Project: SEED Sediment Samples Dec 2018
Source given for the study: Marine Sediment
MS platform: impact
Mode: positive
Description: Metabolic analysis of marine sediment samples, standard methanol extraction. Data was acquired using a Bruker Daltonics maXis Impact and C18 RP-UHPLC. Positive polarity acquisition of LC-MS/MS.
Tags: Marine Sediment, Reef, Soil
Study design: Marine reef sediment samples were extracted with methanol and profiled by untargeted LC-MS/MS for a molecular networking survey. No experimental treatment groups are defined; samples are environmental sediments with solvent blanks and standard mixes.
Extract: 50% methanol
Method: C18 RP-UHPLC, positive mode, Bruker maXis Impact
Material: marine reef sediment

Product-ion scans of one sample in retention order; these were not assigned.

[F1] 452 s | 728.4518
weak (up to 4%) | 133.0870,308.2682,89.0608,177.1137,725.4380,726.4806,309.2798,662.4089
medium (4 to 15%) | 307.2666
very strong (over 50%) | 728.4501

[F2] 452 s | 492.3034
weak (up to 4%) | 133.0868,161.1325,489.8087,216.0938,199.0962,185.1127,287.1462,103.0757,305.2489,129.0760,271.1522,261.2235,331.1826
medium (4 to 15%) | 265.0873,489.3013,489.3730
very strong (over 50%) | 492.3021

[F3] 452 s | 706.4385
weak (up to 4%) | 133.0878,308.2700,89.0614,177.1141,640.3990,95.0879
medium (4 to 15%) | 307.2665
very strong (over 50%) | 706.4364

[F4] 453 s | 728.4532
weak (up to 4%) | 133.0875,308.2704,662.9157,89.0618,662.4122,255.2370,95.0879,725.4438
medium (4 to 15%) | 307.2673
very strong (over 50%) | 728.4524

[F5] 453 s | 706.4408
weak (up to 4%) | 133.0879,308.2703,89.0609,640.3986,95.0871
medium (4 to 15%) | 307.2676
very strong (over 50%) | 706.4399

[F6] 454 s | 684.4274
weak (up to 4%) | 133.0871,308.2721,177.1138,89.0616,255.2357,95.0876,618.3805,648.3972,309.2797
medium (4 to 15%) | 307.2674
very strong (over 50%) | 684.4262

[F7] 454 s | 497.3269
weak (up to 4%) | 226.9542,158.9639,494.3025,133.0900
medium (4 to 15%) | 90.9790
very strong (over 50%) | 497.3254

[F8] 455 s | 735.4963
weak (up to 4%) | 706.4394,706.9383,305.2511
very strong (over 50%) | 735.4962

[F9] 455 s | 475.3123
weak (up to 4%) | 200.9565,473.3609,103.0750
very strong (over 50%) | 475.3109

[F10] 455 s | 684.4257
weak (up to 4%) | 256.2372,133.0866,618.8845,618.3858,177.1137,308.2714,681.4173,619.3895,89.0618
medium (4 to 15%) | 307.2679
strong (15 to 50%) | 255.2352
very strong (over 50%) | 684.4247

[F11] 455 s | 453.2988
weak (up to 4%) | 103.0765,333.1930,133.0874,451.2551,377.2248,451.3033,71.0867
very strong (over 50%) | 453.2984

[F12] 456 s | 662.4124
weak (up to 4%) | 133.0873,659.4282,659.4000,109.1034,596.8787,596.3696,283.2655,308.2760,177.1173,393.3032,95.0871,137.1332
medium (4 to 15%) | 307.2670
very strong (over 50%) | 662.4114

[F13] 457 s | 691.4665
weak (up to 4%) | 305.2491,689.4261,662.4082,689.9365,306.2502,647.0609,133.0875
very strong (over 50%) | 691.4660

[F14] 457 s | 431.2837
weak (up to 4%) | 158.9649,90.9771,429.2640,226.9522,428.7782,311.2948
very strong (over 50%) | 431.2829

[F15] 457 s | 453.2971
medium (4 to 15%) | 451.2469
very strong (over 50%) | 453.2962

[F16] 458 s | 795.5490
weak (up to 4%) | 794.4828,794.9886
very strong (over 50%) | 795.5494

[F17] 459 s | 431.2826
strong (15 to 50%) | 90.9784,429.3214,429.2566
very strong (over 50%) | 158.9657,431.2790

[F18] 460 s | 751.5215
very strong (over 50%) | 751.5215

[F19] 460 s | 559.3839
weak (up to 4%) | 556.6674,557.0004,283.2670,158.9654,492.3039,216.9234,226.9520,557.3402,90.9786,364.2323,89.0609,524.3260,556.3406,215.1247,305.2468,437.2379,95.0855
very strong (over 50%) | 559.3841

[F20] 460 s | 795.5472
weak (up to 4%) | 792.4922,283.2713,761.4724,793.4859,89.0590,728.4361,284.2683,133.0842,226.9553,792.9808,227.2003,200.9523,774.4738,128.9543
medium (4 to 15%) | 760.4690,760.9773
very strong (over 50%) | 795.5486

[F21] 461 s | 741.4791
weak (up to 4%) | 739.4586,739.9544,200.9512,147.1034,706.4385,283.2652,329.2487
medium (4 to 15%) | 738.4592,738.9597
very strong (over 50%) | 741.4796

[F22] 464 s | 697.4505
weak (up to 4%) | 695.9324,281.2470,283.2630,226.9514,133.0861
medium (4 to 15%) | 695.4364
strong (15 to 50%) | 694.4299,694.9304
very strong (over 50%) | 697.4506

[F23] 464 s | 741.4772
weak (up to 4%) | 739.9610,281.2469,713.4399,283.2618,617.3916,200.9504
medium (4 to 15%) | 739.4569
strong (15 to 50%) | 738.4540,738.9579
very strong (over 50%) | 741.4764

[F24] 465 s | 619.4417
weak (up to 4%) | 540.0090,477.9903,558.0190,475.9993
very strong (over 50%) | 619.4417

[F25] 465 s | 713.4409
weak (up to 4%) | 307.2650,283.2644,710.4332,711.4715,133.0871,281.2475,308.2676,89.0595
very strong (over 50%) | 713.4398

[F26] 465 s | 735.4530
weak (up to 4%) | 226.9513,307.2649,133.0836,732.4698,89.0598,216.9273,672.4160,595.3308,733.9489,326.8998,733.1124
medium (4 to 15%) | 617.3897,670.4205,305.2472,283.2645,200.9540,618.4055,670.9205,733.4556
strong (15 to 50%) | 669.4144,669.9166
very strong (over 50%) | 735.4545

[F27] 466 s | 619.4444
weak (up to 4%) | 540.0099,477.9944,558.0226,596.6942,475.9968,393.9749,597.0308,455.9934
very strong (over 50%) | 619.4442

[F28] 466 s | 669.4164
weak (up to 4%) | 307.2661,308.2667,133.0880
very strong (over 50%) | 669.4160

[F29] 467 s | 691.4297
weak (up to 4%) | 437.1990,439.1926,307.2655,626.3934,283.2664,689.4349,647.4046,626.8865,226.9556,574.3679,440.1937,688.4153,158.9652,308.2635,281.2483,569.3184,133.0904,626.0428
medium (4 to 15%) | 625.3894,625.8873,573.3659
very strong (over 50%) | 691.4293

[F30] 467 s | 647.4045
weak (up to 4%) | 307.2654,133.0879
very strong (over 50%) | 647.4027

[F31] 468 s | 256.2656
weak (up to 4%) | 130.1235,74.0608,158.1552,172.1710,144.1389,83.0869,186.1863,200.2024,97.1026,100.0766,95.0863,71.0870,69.0709,214.2180,97.0655,103.0956,85.1021,81.0709
medium (4 to 15%) | 102.0922,88.0766,116.1077
very strong (over 50%) | 256.2654

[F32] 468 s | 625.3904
weak (up to 4%) | 623.0374,540.0106,307.2661,477.9912,558.0197
strong (15 to 50%) | 622.0340
very strong (over 50%) | 625.3896

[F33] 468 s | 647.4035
weak (up to 4%) | 581.3620,307.2644,581.8654,582.3604,529.3344,393.3015
very strong (over 50%) | 647.4028

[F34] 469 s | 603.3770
weak (up to 4%) | 307.2659
very strong (over 50%) | 603.3761

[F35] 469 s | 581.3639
weak (up to 4%) | 307.2663
very strong (over 50%) | 581.3629

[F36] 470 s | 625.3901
weak (up to 4%) | 558.0214,393.9741
medium (4 to 15%) | 540.0111,559.3518,559.8518,477.9937
strong (15 to 50%) | 623.0374
very strong (over 50%) | 622.0341,625.3895

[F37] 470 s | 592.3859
medium (4 to 15%) | 307.2650,560.8533
strong (15 to 50%) | 560.3515
very strong (over 50%) | 559.3495,559.8507

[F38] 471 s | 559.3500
weak (up to 4%) | 307.2664
very strong (over 50%) | 559.3497

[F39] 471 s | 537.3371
weak (up to 4%) | 307.2655,133.0866,89.0608,308.2684
very strong (over 50%) | 537.3365

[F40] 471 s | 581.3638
weak (up to 4%) | 307.2672,515.3209,515.8240
very strong (over 50%) | 581.3634

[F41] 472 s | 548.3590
weak (up to 4%) | 81.0708
medium (4 to 15%) | 545.4066,95.0864,308.2690,109.1021,133.0865,516.8291,89.0603,437.2404,393.2114,546.4088
strong (15 to 50%) | 307.2663,516.3270
very strong (over 50%) | 515.3237,515.8260

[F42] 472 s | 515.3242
weak (up to 4%) | 307.2658,89.0608,95.0863,133.0877
very strong (over 50%) | 515.3237

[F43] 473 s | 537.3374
weak (up to 4%) | 307.2653
very strong (over 50%) | 537.3371

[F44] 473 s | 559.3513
weak (up to 4%) | 307.2671,158.9653,557.3799,515.3260,423.1934,218.9227,393.2152
medium (4 to 15%) | 493.8139,494.3148
strong (15 to 50%) | 493.3107
very strong (over 50%) | 559.3509

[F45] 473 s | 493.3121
weak (up to 4%) | 307.2663,89.0609,133.0876,95.0866,308.2705,109.1017
very strong (over 50%) | 493.3103

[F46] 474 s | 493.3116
weak (up to 4%) | 307.2668,89.0607,95.0867,81.0711,109.1026,133.0876
very strong (over 50%) | 493.3112

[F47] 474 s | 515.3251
weak (up to 4%) | 307.2679,95.0865,133.0891,308.2732
very strong (over 50%) | 515.3244

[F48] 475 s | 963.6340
weak (up to 4%) | 307.2666
very strong (over 50%) | 963.6336

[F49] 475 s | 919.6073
very strong (over 50%) | 919.6072

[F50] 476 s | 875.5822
weak (up to 4%) | 875.9789
very strong (over 50%) | 875.5824

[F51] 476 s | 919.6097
weak (up to 4%) | 307.2660
very strong (over 50%) | 919.6086

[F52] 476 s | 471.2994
very strong (over 50%) | 200.9534,128.9547,309.2438,309.7430

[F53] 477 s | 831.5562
very strong (over 50%) | 831.5562

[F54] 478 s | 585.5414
strong (15 to 50%) | 305.2687
very strong (over 50%) | 304.2651

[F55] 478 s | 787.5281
very strong (over 50%) | 787.5282

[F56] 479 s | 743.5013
weak (up to 4%) | 743.8659
very strong (over 50%) | 743.5016

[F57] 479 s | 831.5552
weak (up to 4%) | 699.4748,226.9545,700.4787,829.5402
very strong (over 50%) | 831.5552

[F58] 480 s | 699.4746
very strong (over 50%) | 699.4750

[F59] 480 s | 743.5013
very strong (over 50%) | 743.5014

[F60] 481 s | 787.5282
weak (up to 4%) | 655.4455,785.5075
very strong (over 50%) | 787.5276
